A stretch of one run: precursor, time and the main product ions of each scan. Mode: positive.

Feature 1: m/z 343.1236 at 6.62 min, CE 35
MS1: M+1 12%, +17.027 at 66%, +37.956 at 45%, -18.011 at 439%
m/z	Rel. Int.
238.154	100
325.268	95
301.903	61
254.008	60
325.944	23

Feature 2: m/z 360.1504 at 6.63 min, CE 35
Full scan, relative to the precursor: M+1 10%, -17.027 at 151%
m/z	Rel. Int.
324.737	100
342.876	48
342.253	13
289.055	12
306.910	10
180.134	7
127.087	4
163.039	3

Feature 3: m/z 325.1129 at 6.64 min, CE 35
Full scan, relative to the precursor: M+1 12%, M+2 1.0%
m/z	Rel. Int.
288.884	100
270.940	28
268.136	21
163.029	21
145.048	14
288.225	12
259.015	12
127.125	11
253.043	10
307.003	8
269.259	6
258.278	5
247.024	3

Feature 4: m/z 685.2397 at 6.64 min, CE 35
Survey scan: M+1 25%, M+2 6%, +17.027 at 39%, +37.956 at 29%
m/z	Rel. Int.
288.961	100
523.215	73
666.968	56
628.460	49
473.453	48
341.066	29
503.953	19
455.315	14
492.291	14

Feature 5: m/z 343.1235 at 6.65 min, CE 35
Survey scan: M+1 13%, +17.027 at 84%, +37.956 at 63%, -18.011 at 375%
m/z	Rel. Int.
327.340	100
237.223	85
316.011	46
163.000	43
265.193	38
289.042	38
245.082	35
181.194	28

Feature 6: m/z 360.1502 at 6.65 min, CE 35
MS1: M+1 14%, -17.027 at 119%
m/z	Rel. Int.
324.896	100
343.039	45
342.373	27
288.874	13
324.163	9
307.040	7
198.027	5
180.163	4
162.885	4
145.005	4
127.093	4
306.332	3

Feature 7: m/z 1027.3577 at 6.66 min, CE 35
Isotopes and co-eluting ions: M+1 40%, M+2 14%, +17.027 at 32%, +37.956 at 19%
m/z	Rel. Int.
983.435	100

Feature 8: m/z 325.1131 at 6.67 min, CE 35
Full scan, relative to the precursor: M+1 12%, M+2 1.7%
m/z	Rel. Int.
288.806	100
268.185	54
270.974	27
162.936	23
269.307	14
145.072	12
259.069	10
127.128	9
253.169	7
306.999	6
247.111	4
223.087	3

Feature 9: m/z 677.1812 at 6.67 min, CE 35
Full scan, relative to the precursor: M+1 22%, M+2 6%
m/z	Rel. Int.
335.121	100
515.184	19
497.224	8
514.456	6
619.589	3

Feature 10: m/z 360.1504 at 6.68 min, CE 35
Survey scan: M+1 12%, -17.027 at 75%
m/z	Rel. Int.
324.953	100
342.885	50
324.108	10
306.821	8
341.989	7
289.051	7
163.048	5
180.066	5
198.128	4

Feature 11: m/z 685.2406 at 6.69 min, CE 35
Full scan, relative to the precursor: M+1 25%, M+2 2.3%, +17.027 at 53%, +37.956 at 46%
m/z	Rel. Int.
504.922	100
653.663	84
623.063	70
649.826	67
326.085	51
598.000	37
493.167	30
668.594	24
473.477	17

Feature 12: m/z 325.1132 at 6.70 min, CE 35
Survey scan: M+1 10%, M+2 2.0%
m/z	Rel. Int.
288.896	100
268.136	57
271.065	32
163.001	23
288.294	16
258.794	14
145.079	14
269.249	14
253.128	13
127.026	9
306.992	8
247.056	4
223.179	3

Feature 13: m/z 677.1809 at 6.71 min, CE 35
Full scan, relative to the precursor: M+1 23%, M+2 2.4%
m/z	Rel. Int.
335.065	100
562.389	11
515.072	10
465.143	5

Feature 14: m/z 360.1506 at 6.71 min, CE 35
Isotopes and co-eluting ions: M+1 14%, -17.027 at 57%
m/z	Rel. Int.
325.002	100
342.822	70
324.228	22
288.878	8
288.101	6
145.064	6
180.060	5
198.207	4
127.033	4
306.939	4
264.087	3

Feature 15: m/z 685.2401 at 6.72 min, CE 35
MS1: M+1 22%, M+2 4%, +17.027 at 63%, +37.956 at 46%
m/z	Rel. Int.
654.989	100
605.091	80
475.180	63
226.742	40
251.246	35
608.409	27

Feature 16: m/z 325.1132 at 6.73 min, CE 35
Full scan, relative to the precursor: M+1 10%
m/z	Rel. Int.
288.886	100
268.141	57
271.076	28
163.021	20
269.288	14
258.933	13
145.018	13
252.945	12
307.094	9
127.142	8
216.841	4

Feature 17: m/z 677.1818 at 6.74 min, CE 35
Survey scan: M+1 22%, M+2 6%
m/z	Rel. Int.
658.527	100
335.004	84
417.134	44
465.448	18
484.820	13
659.263	12

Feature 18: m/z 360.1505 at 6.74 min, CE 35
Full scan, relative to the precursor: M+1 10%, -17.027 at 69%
m/z	Rel. Int.
324.894	100
342.908	55
342.173	13
288.884	11
198.134	8
306.671	4
180.150	4
162.950	4

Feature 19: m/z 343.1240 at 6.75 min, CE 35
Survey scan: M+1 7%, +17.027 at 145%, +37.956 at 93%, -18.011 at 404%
m/z	Rel. Int.
275.030	100
324.904	84
221.967	69
333.741	61
333.061	55
145.915	53
310.141	48
277.234	47
204.103	45
301.832	38
316.184	32
297.172	24
111.115	22
311.357	20
281.168	17
238.283	15
253.177	12
286.942	8

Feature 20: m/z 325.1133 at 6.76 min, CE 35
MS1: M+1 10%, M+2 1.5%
m/z	Rel. Int.
289.007	100
268.196	69
271.067	34
162.950	24
269.203	20
145.004	16
307.007	16
253.024	13
259.061	11
127.152	9
247.128	5

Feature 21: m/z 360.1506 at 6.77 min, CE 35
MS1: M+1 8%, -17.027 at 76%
m/z	Rel. Int.
324.765	100
342.906	40
289.045	13
342.099	13
306.766	6
198.138	6
276.924	5
180.157	4
162.944	4
264.220	4

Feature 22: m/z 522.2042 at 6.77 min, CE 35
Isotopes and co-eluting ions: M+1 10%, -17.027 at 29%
m/z	Rel. Int.
325.102	100
342.895	51
486.678	37
504.481	23
289.034	20
342.233	10
163.057	7
252.952	5
306.977	5
258.824	4

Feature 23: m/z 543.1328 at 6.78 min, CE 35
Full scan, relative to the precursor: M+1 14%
m/z	Rel. Int.
381.073	100
363.150	73

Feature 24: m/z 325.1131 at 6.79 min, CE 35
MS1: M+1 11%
m/z	Rel. Int.
268.178	100
288.862	91
271.082	30
162.981	20
269.213	19
147.158	16
307.132	15
288.227	15
258.868	14
252.990	12
145.062	11
127.114	8
130.147	6
247.074	6
223.002	4
216.883	3

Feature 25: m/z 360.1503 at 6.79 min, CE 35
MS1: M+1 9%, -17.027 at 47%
m/z	Rel. Int.
325.006	100
342.936	48
342.304	19
324.168	16
180.062	13
289.023	12
198.138	7
276.867	5
162.917	4

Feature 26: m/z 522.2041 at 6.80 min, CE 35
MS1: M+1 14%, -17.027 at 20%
m/z	Rel. Int.
324.933	100
342.787	47
486.773	28
504.429	25
288.809	23
324.258	19
486.063	13
341.901	6
271.043	5
306.764	5
162.997	4
505.268	3

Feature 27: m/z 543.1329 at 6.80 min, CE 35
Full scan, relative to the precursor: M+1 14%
m/z	Rel. Int.
381.054	100
363.058	57

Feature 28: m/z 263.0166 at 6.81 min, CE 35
m/z	Rel. Int.
244.978	100
227.062	30
134.085	25
217.137	25
228.117	17
148.065	9
246.138	7
199.047	6
147.161	5
116.114	4

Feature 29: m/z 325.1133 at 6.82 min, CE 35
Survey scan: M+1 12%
m/z	Rel. Int.
268.184	100
288.916	47
269.199	23
147.178	18
271.004	16
307.138	13
163.018	11
288.269	10
258.884	7
145.005	7
130.049	6
253.183	4
127.093	4

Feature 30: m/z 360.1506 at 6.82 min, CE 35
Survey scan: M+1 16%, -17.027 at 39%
m/z	Rel. Int.
324.758	100
342.967	48
342.174	16
289.066	11
306.893	9
198.182	7
276.753	6
180.101	6
258.834	5
145.042	4
163.072	4

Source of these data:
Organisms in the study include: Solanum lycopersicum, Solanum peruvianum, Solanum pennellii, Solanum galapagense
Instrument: LTQ-FT (Thermo Fisher Scientific)
Run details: cultivar: LA0372; tissue: fruit; organism: Solanum peruvianum
Data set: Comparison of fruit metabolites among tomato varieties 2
